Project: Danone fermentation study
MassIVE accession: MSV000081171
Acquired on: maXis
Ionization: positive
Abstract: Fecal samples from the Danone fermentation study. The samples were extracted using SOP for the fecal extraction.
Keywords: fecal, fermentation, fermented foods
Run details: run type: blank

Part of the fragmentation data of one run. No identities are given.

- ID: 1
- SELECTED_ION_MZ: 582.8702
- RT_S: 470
#m/z | norm. int.
81.0290 | 752
87.0428 | 5048
145.0840 | 1407
180.9890 | 849
203.1059 | 825
221.1415 | 922
264.8521 | 922
287.6901 | 1335
365.1386 | 801
368.8347 | 947
377.2468 | 825
495.9945 | 777
507.3311 | 801
534.5035 | 898
559.3627 | 1019
579.8929 | 1335
580.8719 | 1504
582.8708 | 10000

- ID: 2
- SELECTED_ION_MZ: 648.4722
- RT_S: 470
#m/z | norm. int.
117.0746 | 250
117.0901 | 1439
118.0961 | 275
135.1033 | 366
146.1117 | 457
166.1260 | 258
175.1351 | 558
204.1580 | 216
233.1745 | 665
259.1135 | 225
291.2197 | 250
337.0400 | 457
337.1043 | 10000
338.1093 | 1098
364.8606 | 250
458.3080 | 216
582.4229 | 225
646.4276 | 233

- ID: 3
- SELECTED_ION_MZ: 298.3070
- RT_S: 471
#m/z | norm. int.
81.0717 | 411
95.0861 | 205
97.1022 | 308
142.1608 | 372
165.1225 | 347
182.8949 | 436
184.8908 | 218
186.1799 | 321
200.1810 | 359
221.8224 | 398
227.1278 | 359
238.2545 | 539
256.2639 | 9575
257.2650 | 1771
258.2735 | 231
258.9081 | 347
280.1940 | 334
298.3084 | 10000

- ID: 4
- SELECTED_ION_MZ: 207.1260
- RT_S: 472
#m/z | norm. int.
83.0584 | 1366
124.0890 | 814
148.0881 | 2239
149.0934 | 378
150.0658 | 291
165.1139 | 5942
166.0980 | 1700
167.0961 | 712
207.1241 | 10000

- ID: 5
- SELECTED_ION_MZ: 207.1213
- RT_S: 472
#m/z | norm. int.
83.0589 | 1197
105.0312 | 479
124.0876 | 585
125.0905 | 266
148.0850 | 2566
149.0877 | 851
150.0927 | 266
151.0718 | 319
165.1133 | 5493
166.0988 | 1569
207.1238 | 10000

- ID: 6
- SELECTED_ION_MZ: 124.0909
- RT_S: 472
#m/z | norm. int.
84.0433 | 10000
116.9683 | 7727

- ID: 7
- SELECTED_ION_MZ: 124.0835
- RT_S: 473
#m/z | norm. int.
83.0603 | 349
84.0454 | 295
124.0868 | 10000

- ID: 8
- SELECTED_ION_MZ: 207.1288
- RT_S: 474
#m/z | norm. int.
83.0580 | 644
84.0649 | 598
124.0862 | 966
148.0851 | 3379
149.0876 | 713
150.0617 | 713
165.1135 | 10000
166.1006 | 1471
167.1008 | 506
207.1258 | 8760

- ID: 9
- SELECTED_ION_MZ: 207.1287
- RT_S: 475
#m/z | norm. int.
83.0558 | 454
124.0886 | 2007
125.0744 | 313
148.0884 | 1426
149.0882 | 1113
165.1130 | 3855
166.0992 | 1364
167.0969 | 345
180.9884 | 517
196.9690 | 439
207.1256 | 10000

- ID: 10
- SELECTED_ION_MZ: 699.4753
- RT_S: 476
#m/z | norm. int.
87.0433 | 1138
117.0963 | 829
130.1002 | 1304
140.0678 | 735
166.1284 | 829
186.1320 | 687
262.1716 | 663
262.1895 | 711
337.1029 | 1279
612.4290 | 735
634.7866 | 663
662.6063 | 806
677.4736 | 735
688.4839 | 782
696.9836 | 2085
697.0483 | 806
697.9360 | 758
699.4803 | 10000

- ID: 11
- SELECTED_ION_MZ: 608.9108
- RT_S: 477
#m/z | norm. int.
81.0309 | 3303
87.0431 | 10000
115.9648 | 1193
184.8890 | 1697
200.1163 | 2615
204.1254 | 1652
221.1434 | 1193
222.1389 | 1560
229.1483 | 1560
246.1533 | 1790
284.1554 | 1973
353.3062 | 1193
458.2827 | 1238
469.1351 | 1422
588.8917 | 1790
588.9247 | 2202
607.3798 | 1697
608.9066 | 9814

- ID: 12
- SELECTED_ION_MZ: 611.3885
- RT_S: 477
#m/z | norm. int.
87.0431 | 3384
101.0557 | 464
200.1185 | 701
203.1050 | 251
203.1246 | 420
214.1307 | 347
233.1940 | 258
258.1623 | 936
259.1604 | 243
261.1745 | 273
287.1849 | 531
302.8215 | 251
354.3397 | 273
515.2046 | 280
588.8813 | 354
608.9084 | 2389
609.4170 | 2352
611.3902 | 10000

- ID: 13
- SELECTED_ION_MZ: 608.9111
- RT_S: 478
#m/z | norm. int.
81.0316 | 934
87.0432 | 10000
109.1020 | 537
145.0821 | 756
200.1246 | 775
203.1265 | 1670
229.1437 | 1471
257.1568 | 517
272.1587 | 557
280.1399 | 616
283.2663 | 855
314.2189 | 537
316.2110 | 596
345.2138 | 576
386.7553 | 735
520.4362 | 875
588.3716 | 616
608.9089 | 4353

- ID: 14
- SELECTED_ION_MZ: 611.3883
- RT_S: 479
#m/z | norm. int.
87.0442 | 3340
199.0876 | 265
200.1243 | 293
203.1291 | 952
227.1665 | 256
229.1396 | 430
233.1705 | 256
258.1522 | 311
283.2674 | 476
346.2250 | 284
399.2550 | 320
497.2787 | 311
513.5032 | 302
588.3831 | 704
588.8829 | 348
608.9096 | 1930
609.4147 | 1500
611.3881 | 10000

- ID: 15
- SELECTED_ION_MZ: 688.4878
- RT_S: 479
#m/z | norm. int.
81.0311 | 2020
117.0922 | 10000
175.1315 | 3716
186.1231 | 4214
206.1384 | 823
215.1445 | 2942
233.1748 | 2219
244.1603 | 2369
273.1819 | 1272
274.1291 | 798
299.7395 | 997
331.7337 | 1097
337.1034 | 848
338.1055 | 1272
349.9301 | 1047
356.0345 | 923
487.3217 | 1097
685.4323 | 1671

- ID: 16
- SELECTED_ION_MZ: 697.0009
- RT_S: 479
#m/z | norm. int.
113.0607 | 2349
117.0885 | 3557
175.1336 | 7451
203.9193 | 2349
233.1778 | 3489
234.1798 | 4229
291.2215 | 4697
313.1862 | 2349
331.1978 | 3223
337.1026 | 5703
389.0050 | 2281
389.2534 | 2551
492.4324 | 2147
522.5302 | 2349
524.3806 | 2416
688.4882 | 3892
695.0105 | 3020
697.0048 | 10000

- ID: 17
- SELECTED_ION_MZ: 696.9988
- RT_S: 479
#m/z | norm. int.
81.0318 | 2522
87.0460 | 1261
99.0775 | 1428
117.0895 | 6807
131.0896 | 1344
175.1326 | 5884
176.1407 | 1471
186.1253 | 2437
215.1405 | 3530
233.1727 | 2185
337.0996 | 1471
338.1110 | 1807
355.0435 | 1261
371.2315 | 1344
604.4370 | 1765
688.9970 | 2354
694.5199 | 1807
696.9995 | 10000

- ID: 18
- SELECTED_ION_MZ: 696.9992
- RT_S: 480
#m/z | norm. int.
117.0894 | 5693
141.0661 | 1093
175.1345 | 3245
197.1089 | 1423
215.1453 | 3047
233.1619 | 1589
244.1736 | 1225
273.1924 | 1688
302.2090 | 1458
313.1991 | 1887
337.1077 | 2185
371.2373 | 1490
416.3443 | 1159
503.3196 | 1324
688.4781 | 2086
689.5066 | 2119
693.5562 | 1126
696.9963 | 10000

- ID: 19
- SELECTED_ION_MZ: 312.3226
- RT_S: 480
#m/z | norm. int.
81.0673 | 1620
105.0317 | 2458
121.0634 | 1229
139.0780 | 1676
149.0265 | 1509
149.0571 | 10000
150.0668 | 1844
165.0536 | 1117
221.9776 | 1676
253.0856 | 894
270.2762 | 2848
271.1491 | 1341
283.0074 | 1732
310.2517 | 1397
310.3070 | 1229

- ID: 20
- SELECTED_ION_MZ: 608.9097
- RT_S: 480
#m/z | norm. int.
87.0427 | 10000
117.0886 | 2307
118.0953 | 1731
140.0457 | 2115
170.0900 | 2756
181.0044 | 2307
200.1213 | 6284
241.2141 | 1859
256.2681 | 1794
258.1560 | 2435
267.1544 | 3206
287.1833 | 3975
364.7976 | 1794
371.2565 | 1923
573.3161 | 1859
588.3865 | 3589
606.4325 | 2629
608.9103 | 6411

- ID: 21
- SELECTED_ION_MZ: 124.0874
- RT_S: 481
#m/z | norm. int.
83.0631 | 654
124.0875 | 10000

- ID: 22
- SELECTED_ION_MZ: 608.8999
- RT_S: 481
#m/z | norm. int.
87.0277 | 4727
87.0421 | 10000
117.0919 | 3727
146.0884 | 2454
159.9657 | 3454
175.1308 | 3544
229.1485 | 4362
233.0815 | 2726
233.1728 | 2818
258.1175 | 2726
292.9280 | 2545
357.1773 | 2545
510.7818 | 2545
560.0411 | 2545
593.1666 | 3271
606.4204 | 6273
606.9434 | 2999
607.3875 | 3092

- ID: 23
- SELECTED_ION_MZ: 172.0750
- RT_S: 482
#m/z | norm. int.
113.0303 | 771
130.0302 | 861
130.0605 | 10000
131.0693 | 1365
140.9530 | 564

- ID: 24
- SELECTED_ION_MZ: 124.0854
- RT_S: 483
#m/z | norm. int.
84.0573 | 303
107.0479 | 219
115.9666 | 741
116.9727 | 230
124.0876 | 10000

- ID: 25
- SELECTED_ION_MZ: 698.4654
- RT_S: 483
#m/z | norm. int.
175.1324 | 8354
177.1217 | 2025
215.1432 | 4810
273.1862 | 2089
306.8882 | 2152
337.1129 | 2341
338.1063 | 2341
360.8851 | 2152
379.2850 | 1962
418.3092 | 3796
688.4694 | 2913
691.4730 | 2341
695.4352 | 2405
695.9943 | 3101
696.0847 | 2468
696.4311 | 2279
696.5020 | 2786
698.4710 | 10000

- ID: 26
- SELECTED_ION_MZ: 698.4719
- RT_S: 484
#m/z | norm. int.
101.0947 | 1511
105.0745 | 1744
157.1032 | 1744
213.1094 | 1976
233.1758 | 1976
265.8650 | 1860
291.2077 | 2267
302.1821 | 1919
322.8017 | 2094
337.1080 | 2849
340.6602 | 2035
484.7534 | 2325
678.6682 | 1570
679.4879 | 2267
692.5261 | 1570
695.9941 | 3721
696.5444 | 2673
698.4698 | 10000

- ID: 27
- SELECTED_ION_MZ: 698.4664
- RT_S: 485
#m/z | norm. int.
115.0739 | 985
117.0909 | 1515
118.0849 | 1212
126.0283 | 1061
135.0970 | 1174
214.9719 | 947
273.1880 | 1666
331.2158 | 1704
333.0002 | 1174
337.1006 | 2576
600.4020 | 1099
644.7812 | 985
688.5092 | 1212
693.0287 | 1061
695.9730 | 1099
696.5057 | 1364
696.8843 | 1061
698.4725 | 10000

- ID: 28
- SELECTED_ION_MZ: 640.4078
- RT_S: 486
#m/z | norm. int.
81.0182 | 497
87.0427 | 1937
101.0689 | 513
214.1388 | 844
229.0595 | 513
233.1710 | 861
258.1537 | 513
356.2696 | 546
469.3325 | 480
475.2023 | 530
487.6911 | 497
545.3727 | 447
606.9099 | 464
631.4162 | 480
637.9263 | 1606
638.3929 | 911
638.4382 | 1473
640.4107 | 10000

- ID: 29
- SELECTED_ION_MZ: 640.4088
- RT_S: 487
#m/z | norm. int.
81.0304 | 285
87.0437 | 2181
115.0744 | 278
203.1268 | 293
228.1364 | 270
229.1432 | 357
258.1547 | 428
261.1784 | 293
316.7077 | 381
524.9121 | 262
560.4797 | 285
617.4045 | 341
631.0063 | 285
637.8386 | 317
637.9317 | 2150
638.0107 | 254
638.4329 | 2355
640.4108 | 10000

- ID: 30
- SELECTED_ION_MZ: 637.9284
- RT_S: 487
#m/z | norm. int.
87.0439 | 10000
145.0841 | 1520
200.1167 | 749
213.1111 | 1013
229.1493 | 1079
233.1760 | 991
258.1656 | 2136
265.2065 | 771
283.2462 | 793
319.2192 | 859
337.0963 | 749
345.7300 | 1190
473.1346 | 771
588.3793 | 771
591.3712 | 969
617.4028 | 1476
635.4517 | 2224
637.9286 | 4470

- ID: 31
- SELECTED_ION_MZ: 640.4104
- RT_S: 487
#m/z | norm. int.
81.0306 | 527
87.0430 | 3098
145.0934 | 253
200.1226 | 238
203.1255 | 587
233.1770 | 371
258.1667 | 810
287.1797 | 290
337.1070 | 513
345.7434 | 275
523.2882 | 342
588.6688 | 238
617.4077 | 483
637.8694 | 253
637.9332 | 2169
638.3831 | 357
638.4296 | 1635
640.4064 | 10000

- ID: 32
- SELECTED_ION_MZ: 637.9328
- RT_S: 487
#m/z | norm. int.
81.0323 | 3804
87.0430 | 8594
101.0690 | 958
117.0898 | 1127
175.1437 | 930
200.1206 | 1661
203.1258 | 2057
233.1715 | 986
258.1657 | 1661
284.2962 | 1353
287.1874 | 1549
291.2058 | 1042
311.2914 | 1014
371.2395 | 1691
591.3821 | 901
617.4033 | 1803
635.4542 | 1127
637.9311 | 10000

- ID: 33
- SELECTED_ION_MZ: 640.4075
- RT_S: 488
#m/z | norm. int.
81.0319 | 835
87.0431 | 2041
88.0463 | 433
117.0886 | 262
175.1323 | 213
200.1268 | 658
229.1372 | 396
258.1588 | 268
261.1655 | 299
330.2044 | 226
341.1959 | 372
498.3322 | 207
591.3594 | 286
617.4014 | 548
617.9295 | 250
637.9310 | 1158
638.4286 | 1298
640.4094 | 10000

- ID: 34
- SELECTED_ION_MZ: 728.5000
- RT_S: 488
#m/z | norm. int.
99.0807 | 307
108.0864 | 233
117.0905 | 507
175.1345 | 307
215.1505 | 327
264.1904 | 414
291.2309 | 247
302.2070 | 294
337.1025 | 274
426.2965 | 227
640.9226 | 220
685.9878 | 233
724.5959 | 434
725.5933 | 620
726.0203 | 981
726.1660 | 247
726.5200 | 1688
728.4996 | 10000

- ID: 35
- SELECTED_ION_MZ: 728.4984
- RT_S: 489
#m/z | norm. int.
81.0301 | 303
117.0917 | 799
175.1326 | 845
186.1285 | 389
215.1453 | 501
233.1698 | 399
262.1974 | 233
273.1871 | 223
275.1083 | 217
337.1018 | 385
545.3610 | 202
570.7377 | 202
685.4468 | 238
718.0008 | 212
725.6183 | 303
726.0252 | 966
726.5275 | 1209
728.4999 | 10000

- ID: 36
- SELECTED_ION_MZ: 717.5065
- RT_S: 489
#m/z | norm. int.
81.0274 | 1062
117.0914 | 10000
121.0347 | 1239
175.1333 | 5635
176.1378 | 1268
184.0678 | 1652
186.1216 | 5103
204.1471 | 1033
215.1444 | 4514
233.1736 | 4131
244.1288 | 1534
244.1649 | 3628
273.1888 | 2183
291.2198 | 2124
302.7100 | 1711
315.3389 | 1062
389.2733 | 1121
487.3259 | 1062

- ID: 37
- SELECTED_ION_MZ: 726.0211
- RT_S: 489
#m/z | norm. int.
115.0750 | 2222
117.0908 | 9165
175.1292 | 2500
186.1281 | 2546
233.1736 | 3750
273.1821 | 4075
291.2099 | 2084
291.7187 | 2130
302.2078 | 1945
337.1037 | 4814
447.2913 | 1482
523.3957 | 1482
550.2609 | 1436
680.4761 | 1759
717.7910 | 1666
723.5448 | 2686
723.6021 | 4307
726.0153 | 10000

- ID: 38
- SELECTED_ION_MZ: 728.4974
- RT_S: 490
#m/z | norm. int.
99.0781 | 223
108.0860 | 228
117.0898 | 718
175.1322 | 569
186.1293 | 307
215.1454 | 280
233.1689 | 521
244.1647 | 236
254.1853 | 206
273.1840 | 267
621.4141 | 302
717.5055 | 228
718.5134 | 399
726.0212 | 1121
726.1705 | 276
726.4488 | 232
726.5182 | 1278
728.4986 | 10000

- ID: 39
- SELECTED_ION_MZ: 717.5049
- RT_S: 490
#m/z | norm. int.
81.0287 | 1923
117.0898 | 10000
118.0942 | 837
175.1324 | 4480
186.1243 | 4253
204.1493 | 792
215.1421 | 3462
233.1686 | 1041
244.1693 | 2852
273.1933 | 2195
291.2147 | 1403
299.7222 | 1538
302.2096 | 769
306.2834 | 1018
313.2004 | 1357
337.1017 | 837
447.2995 | 1357
545.3649 | 1086

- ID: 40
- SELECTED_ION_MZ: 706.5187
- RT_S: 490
#m/z | norm. int.
112.0396 | 1202
117.0904 | 6333
118.0948 | 1495
135.1030 | 1232
146.1091 | 2112
157.1194 | 1700
159.1416 | 1144
175.1334 | 10000
204.1531 | 1232
233.1369 | 1320
233.1744 | 2493
289.2041 | 1115
291.2116 | 1788
337.0775 | 1173
365.1358 | 9414
366.1465 | 2639
703.4769 | 1818
704.6342 | 1730

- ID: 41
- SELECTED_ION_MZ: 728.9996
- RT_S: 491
#m/z | norm. int.
117.0902 | 859
175.1343 | 617
215.1483 | 322
233.1740 | 291
272.1697 | 197
302.2116 | 519
331.2131 | 210
487.3307 | 192
507.3468 | 192
630.3069 | 201
717.5052 | 376
719.0347 | 197
725.5285 | 255
726.0307 | 769
726.5244 | 1172
727.0182 | 725
727.4883 | 519
729.0018 | 10000

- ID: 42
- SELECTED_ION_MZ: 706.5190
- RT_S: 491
#m/z | norm. int.
87.0432 | 1240
99.0776 | 2583
115.0744 | 1421
117.0921 | 5117
146.1103 | 956
175.1339 | 9067
204.1538 | 3928
231.1720 | 930
233.1748 | 6899
262.1950 | 1731
291.2113 | 1912
292.2166 | 956
349.2505 | 2637
365.1375 | 10000
366.1397 | 1395
387.2811 | 1292
703.6262 | 2688
704.6552 | 2739

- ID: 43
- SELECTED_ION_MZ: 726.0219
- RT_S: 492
#m/z | norm. int.
117.0915 | 4373
157.1209 | 1749
175.1342 | 2700
211.0943 | 1711
215.1439 | 2927
233.1729 | 3269
244.1721 | 1255
267.1750 | 1483
291.2146 | 3003
331.2378 | 1597
337.1077 | 3535
360.2528 | 2510
505.3247 | 2585
686.4434 | 2281
710.2489 | 1483
723.6194 | 2015
724.0467 | 1406
726.0184 | 10000

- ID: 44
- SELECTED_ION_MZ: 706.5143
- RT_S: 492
#m/z | norm. int.
87.0450 | 1409
108.0871 | 930
117.0890 | 7012
175.1334 | 10000
204.1578 | 1240
213.1534 | 873
215.1339 | 789
233.1763 | 3689
262.1930 | 1549
284.8123 | 901
337.0995 | 2169
365.1375 | 10000
366.1464 | 1212
407.3169 | 930
646.6168 | 817
661.3292 | 845
703.6328 | 1549
704.6467 | 1691

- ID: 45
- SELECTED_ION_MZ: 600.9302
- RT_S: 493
#m/z | norm. int.
99.0774 | 7070
100.0818 | 4656
124.9425 | 6206
137.1059 | 5518
140.0707 | 6377
206.1371 | 4482
233.1726 | 10000
235.1662 | 4312
293.2007 | 5000
314.7914 | 4312
407.3187 | 4656
483.1573 | 4312
505.0206 | 4482
508.7041 | 5347
582.4362 | 5171
598.4600 | 6206
598.5640 | 5171
600.9346 | 6377

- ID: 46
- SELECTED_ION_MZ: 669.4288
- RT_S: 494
#m/z | norm. int.
88.0356 | 696
159.0750 | 667
180.9297 | 870
202.0106 | 667
252.8773 | 724
261.1685 | 1130
287.1865 | 1044
322.6514 | 667
360.1988 | 812
363.0536 | 1218
365.1418 | 724
366.1416 | 754
500.9643 | 812
515.3046 | 928
555.1276 | 667
666.9521 | 2087
667.4583 | 1797
669.4312 | 10000

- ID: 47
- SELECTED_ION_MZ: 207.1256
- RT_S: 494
#m/z | norm. int.
83.0596 | 1707
120.9494 | 436
121.0717 | 344
124.0727 | 331
124.0945 | 410
148.0837 | 3875
148.1420 | 344
149.0831 | 397
150.0844 | 331
165.1134 | 3506
166.0988 | 2527
207.1242 | 10000

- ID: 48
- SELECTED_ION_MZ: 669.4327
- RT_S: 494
#m/z | norm. int.
87.0443 | 3213
99.0771 | 622
172.0733 | 492
215.1562 | 478
288.8570 | 507
343.8952 | 463
351.1205 | 463
353.0350 | 463
368.8192 | 434
371.2326 | 434
389.2668 | 463
405.7867 | 449
665.4703 | 608
666.9592 | 3140
667.3213 | 564
667.4645 | 3618
667.8992 | 463
669.4342 | 10000

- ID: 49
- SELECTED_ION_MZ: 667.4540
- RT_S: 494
#m/z | norm. int.
87.0438 | 10000
157.1249 | 4146
200.1256 | 2195
203.1299 | 2277
255.1544 | 4878
283.1534 | 2277
287.6885 | 3333
311.2962 | 3984
317.2038 | 2683
552.3201 | 2439
573.3477 | 2357
646.4354 | 2439
646.9138 | 3821
649.4009 | 3171
664.4653 | 3333
664.9756 | 3660
665.4758 | 2683
667.4491 | 9429

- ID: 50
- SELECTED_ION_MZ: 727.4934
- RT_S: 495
#m/z | norm. int.
117.0909 | 1682
135.1135 | 934
175.1342 | 3831
184.8924 | 934
195.8054 | 1776
204.1626 | 1121
233.1738 | 2959
258.1595 | 1121
273.1935 | 2025
337.1024 | 1838
372.2497 | 934
377.1342 | 1215
505.3493 | 1152
711.2871 | 966
724.9865 | 1215
725.0258 | 1807
725.5030 | 3208
727.4899 | 10000

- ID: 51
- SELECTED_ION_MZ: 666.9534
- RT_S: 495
#m/z | norm. int.
87.0436 | 9487
101.0974 | 1130
107.9664 | 1130
117.0887 | 1335
162.9090 | 1610
200.1234 | 1576
203.1213 | 1815
234.1771 | 1747
258.1632 | 2227
270.8857 | 1335
299.2639 | 1404
312.2823 | 1165
357.1801 | 1472
374.7413 | 1096
646.4344 | 1506
664.4658 | 2773
664.9768 | 2842
666.9490 | 10000

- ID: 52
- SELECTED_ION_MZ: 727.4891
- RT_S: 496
#m/z | norm. int.
89.0593 | 1571
108.0908 | 1667
117.0889 | 1905
175.1313 | 2334
178.1471 | 1905
215.1438 | 2381
235.1368 | 1762
337.1053 | 8380
447.2859 | 1810
509.2632 | 2190
717.0078 | 1714
723.7125 | 1714
724.5585 | 1810
724.8121 | 1762
725.0042 | 1905
725.1763 | 2047
725.5024 | 2762
727.4833 | 10000

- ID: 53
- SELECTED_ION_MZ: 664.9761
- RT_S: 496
#m/z | norm. int.
81.0358 | 2600
87.0433 | 10000
88.0469 | 2700
200.1213 | 2000
203.1242 | 1899
213.0514 | 1600
215.8210 | 1851
229.1374 | 3000
261.1632 | 1949
287.1859 | 3850
311.2921 | 3301
319.7446 | 1550
337.1010 | 3350
593.1694 | 2150
646.3982 | 1650
661.4579 | 1851
663.4608 | 2300
664.9841 | 3049

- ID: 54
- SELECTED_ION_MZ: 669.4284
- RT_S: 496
#m/z | norm. int.
81.0312 | 337
87.0434 | 2234
188.8632 | 174
200.1197 | 330
203.1277 | 359
204.1355 | 170
229.1370 | 290
241.1079 | 181
258.1653 | 275
261.1661 | 235
287.6904 | 210
316.2082 | 333
319.2078 | 188
345.2308 | 195
666.9501 | 2495
667.4528 | 2216
667.7850 | 192
669.4303 | 10000

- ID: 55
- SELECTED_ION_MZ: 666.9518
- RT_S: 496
#m/z | norm. int.
81.0294 | 1708
87.0430 | 8315
92.1290 | 1301
117.0894 | 2195
197.1105 | 732
203.1282 | 1483
225.1503 | 894
241.0949 | 691
258.1584 | 833
261.1633 | 671
287.1657 | 732
287.6832 | 1077
591.3585 | 813
646.4262 | 1605
646.9297 | 1687
663.4472 | 1118
664.9677 | 1849
666.9483 | 10000

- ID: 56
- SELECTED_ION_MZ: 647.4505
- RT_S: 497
#m/z | norm. int.
75.0470 | 603
87.0426 | 3669
88.0467 | 692
101.0970 | 532
108.0867 | 532
115.0777 | 497
117.0897 | 1348
135.1080 | 727
142.9519 | 532
175.1298 | 1772
203.1290 | 940
233.1705 | 1365
336.9813 | 497
337.1032 | 10000
338.1079 | 1277
365.1397 | 709
498.8030 | 550
612.4080 | 638

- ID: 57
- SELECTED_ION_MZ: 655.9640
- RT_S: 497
#m/z | norm. int.
81.0290 | 1042
86.9945 | 945
87.0439 | 10000
101.0935 | 977
117.0856 | 912
145.0844 | 3486
186.1212 | 1108
189.8261 | 1108
221.1372 | 977
261.1495 | 945
287.6878 | 1205
319.1853 | 945
337.1011 | 4690
338.1088 | 6484
339.1170 | 1726
339.2943 | 1108
377.2451 | 1205
400.2435 | 1954

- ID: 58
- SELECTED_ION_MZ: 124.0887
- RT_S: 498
#m/z | norm. int.
83.0598 | 198
124.0871 | 10000

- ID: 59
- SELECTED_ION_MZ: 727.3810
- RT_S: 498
#m/z | norm. int.
81.0316 | 610
108.0857 | 310
115.0747 | 338
117.0918 | 329
146.1141 | 310
168.8843 | 432
175.1331 | 1287
197.0863 | 366
215.1626 | 282
245.1230 | 310
258.2011 | 385
337.1033 | 10000
338.1045 | 1625
487.3203 | 291
545.3466 | 291
717.4996 | 300
725.1437 | 366
725.4911 | 376

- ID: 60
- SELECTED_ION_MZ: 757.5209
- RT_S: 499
#m/z | norm. int.
99.0788 | 233
101.0941 | 348
117.0897 | 561
175.1352 | 323
184.0720 | 343
186.1228 | 308
233.1708 | 209
244.1654 | 616
273.1868 | 427
302.1996 | 199
313.1443 | 194
365.1363 | 973
389.2474 | 209
754.4918 | 194
755.0384 | 497
755.4542 | 273
755.5450 | 1127
757.5179 | 10000

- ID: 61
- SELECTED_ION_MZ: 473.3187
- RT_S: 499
#m/z | norm. int.
163.0724 | 487
173.0350 | 472
248.9877 | 428
249.0672 | 6167
250.0754 | 737
305.1285 | 5430
306.1331 | 1387
337.1029 | 575
353.3453 | 575
361.1920 | 10000
362.1946 | 3274
363.1987 | 428
370.7471 | 472
417.2523 | 4380
418.2571 | 1520
456.7008 | 487
471.3255 | 3054
473.3174 | 6533

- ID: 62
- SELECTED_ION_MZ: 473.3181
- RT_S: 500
#m/z | norm. int.
81.0680 | 619
249.0670 | 4978
250.0721 | 757
278.8544 | 642
305.1361 | 3418
306.1316 | 941
307.1336 | 711
337.1060 | 1284
361.1377 | 848
361.1920 | 10000
362.1940 | 2454
366.8112 | 872
407.3499 | 826
417.2541 | 5044
418.2544 | 780
459.0944 | 642
471.3332 | 4106
473.3185 | 8462

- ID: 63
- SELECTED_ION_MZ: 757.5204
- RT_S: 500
#m/z | norm. int.
81.0327 | 207
117.0906 | 173
175.1312 | 223
184.0709 | 311
186.1234 | 434
215.1452 | 207
233.1759 | 180
302.2009 | 188
331.2348 | 150
365.1412 | 184
366.1358 | 150
729.7794 | 157
747.0281 | 219
747.5328 | 200
755.0507 | 998
755.4385 | 157
755.5418 | 1340
757.5197 | 10000

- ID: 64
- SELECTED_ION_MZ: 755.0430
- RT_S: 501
#m/z | norm. int.
99.0791 | 1666
117.0909 | 8066
175.1334 | 6021
176.1371 | 2539
184.0747 | 2197
204.1482 | 2235
215.1467 | 2917
233.1698 | 3257
273.1879 | 2386
302.2009 | 1742
313.1957 | 1742
365.1382 | 1591
563.3690 | 2273
719.4617 | 1591
744.0700 | 1477
746.5352 | 1704
747.0283 | 2197
755.0338 | 10000

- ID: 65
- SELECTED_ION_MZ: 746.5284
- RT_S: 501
#m/z | norm. int.
81.0296 | 1592
99.0790 | 1211
101.0975 | 1547
102.1003 | 1300
117.0905 | 10000
175.1309 | 5898
176.1366 | 1816
186.0119 | 1300
186.1209 | 3049
215.1409 | 2600
233.1743 | 5449
273.1841 | 2444
291.2207 | 2600
389.2540 | 1390
743.1829 | 1682
743.5404 | 1749
744.1635 | 1390
744.8408 | 4463

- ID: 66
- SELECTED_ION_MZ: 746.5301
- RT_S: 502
#m/z | norm. int.
81.0340 | 671
87.0454 | 710
117.0902 | 10000
135.1040 | 658
175.1313 | 3445
176.1362 | 1058
186.1287 | 2607
215.1449 | 2451
233.1749 | 697
244.1648 | 2052
251.1778 | 800
255.1524 | 774
273.1888 | 1587
534.3844 | 891
621.4054 | 697
743.5128 | 697
744.4995 | 1110
744.8486 | 2258

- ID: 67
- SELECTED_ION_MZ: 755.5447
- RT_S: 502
#m/z | norm. int.
81.0310 | 3563
99.0802 | 3135
117.0887 | 3693
175.1328 | 5023
215.1481 | 2361
233.1752 | 4079
244.1653 | 4982
273.1931 | 1761
287.1465 | 1932
331.2117 | 2318
337.1080 | 3736
389.2587 | 2361
679.4582 | 2104
691.5703 | 1889
720.7395 | 2018
746.5323 | 1846
747.5576 | 2447
755.5440 | 10000

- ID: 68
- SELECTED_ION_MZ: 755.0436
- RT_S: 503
#m/z | norm. int.
99.0813 | 2673
117.0888 | 5303
175.1334 | 6680
186.1301 | 1552
215.1458 | 1594
233.1741 | 1853
244.1614 | 1681
302.2085 | 1810
331.2091 | 2974
365.1436 | 2974
390.2677 | 1724
447.2961 | 1897
563.3724 | 1853
679.4627 | 1853
703.0186 | 1724
737.5200 | 1982
747.0639 | 2328
755.0443 | 10000

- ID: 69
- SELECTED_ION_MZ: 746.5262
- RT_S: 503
#m/z | norm. int.
81.0318 | 2419
99.0794 | 1740
101.0958 | 2120
115.0754 | 2040
117.0899 | 10000
175.1316 | 5762
176.1359 | 1720
186.1251 | 4661
215.1470 | 2480
233.1798 | 3779
244.1670 | 3401
291.2190 | 1899
302.2109 | 2460
389.2496 | 2360
447.2954 | 1780
743.5317 | 1880
744.4885 | 2140
744.8439 | 9399

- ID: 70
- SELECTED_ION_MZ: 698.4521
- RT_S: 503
#m/z | norm. int.
87.0443 | 1655
184.8933 | 611
190.9096 | 393
200.1080 | 502
226.1152 | 380
229.1400 | 950
262.1751 | 380
313.1736 | 448
316.2024 | 895
337.1179 | 787
338.1069 | 556
371.2408 | 475
431.2633 | 380
452.7684 | 393
574.3071 | 461
695.9800 | 3650
696.4796 | 3433
698.4521 | 10000

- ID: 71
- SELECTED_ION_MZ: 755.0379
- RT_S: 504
#m/z | norm. int.
117.0902 | 4087
157.1182 | 2581
175.1339 | 6021
186.1287 | 3386
195.0797 | 2258
215.1475 | 3708
244.1654 | 6074
245.1785 | 2634
247.1586 | 2634
331.2140 | 2795
365.1326 | 2688
487.3592 | 2205
505.3293 | 2581
746.5307 | 6826
747.0246 | 3225
752.5817 | 3279
753.0574 | 4570
755.0454 | 10000

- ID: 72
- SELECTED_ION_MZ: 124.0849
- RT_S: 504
#m/z | norm. int.
78.0327 | 304
82.0633 | 465
83.0627 | 411
124.0863 | 10000

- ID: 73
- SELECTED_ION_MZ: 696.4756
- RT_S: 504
#m/z | norm. int.
81.0324 | 2727
87.0441 | 4961
118.0897 | 1326
185.1113 | 1364
195.1525 | 1212
203.1252 | 3333
313.7261 | 1288
337.0998 | 1628
359.2012 | 1212
365.1440 | 1591
497.0759 | 1326
533.3209 | 1553
647.7819 | 1666
692.0734 | 1401
693.9992 | 2159
694.4954 | 1212
694.9656 | 1326
696.4735 | 10000

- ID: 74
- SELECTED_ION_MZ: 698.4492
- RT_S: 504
#m/z | norm. int.
81.0306 | 278
87.0424 | 1564
203.1301 | 555
229.1411 | 449
258.1570 | 236
287.1902 | 250
287.7552 | 153
331.2308 | 171
337.1023 | 208
675.4442 | 292
675.9698 | 194
676.4546 | 162
694.4866 | 157
695.0123 | 213
695.5095 | 190
695.9762 | 4041
696.4774 | 2485
698.4504 | 10000
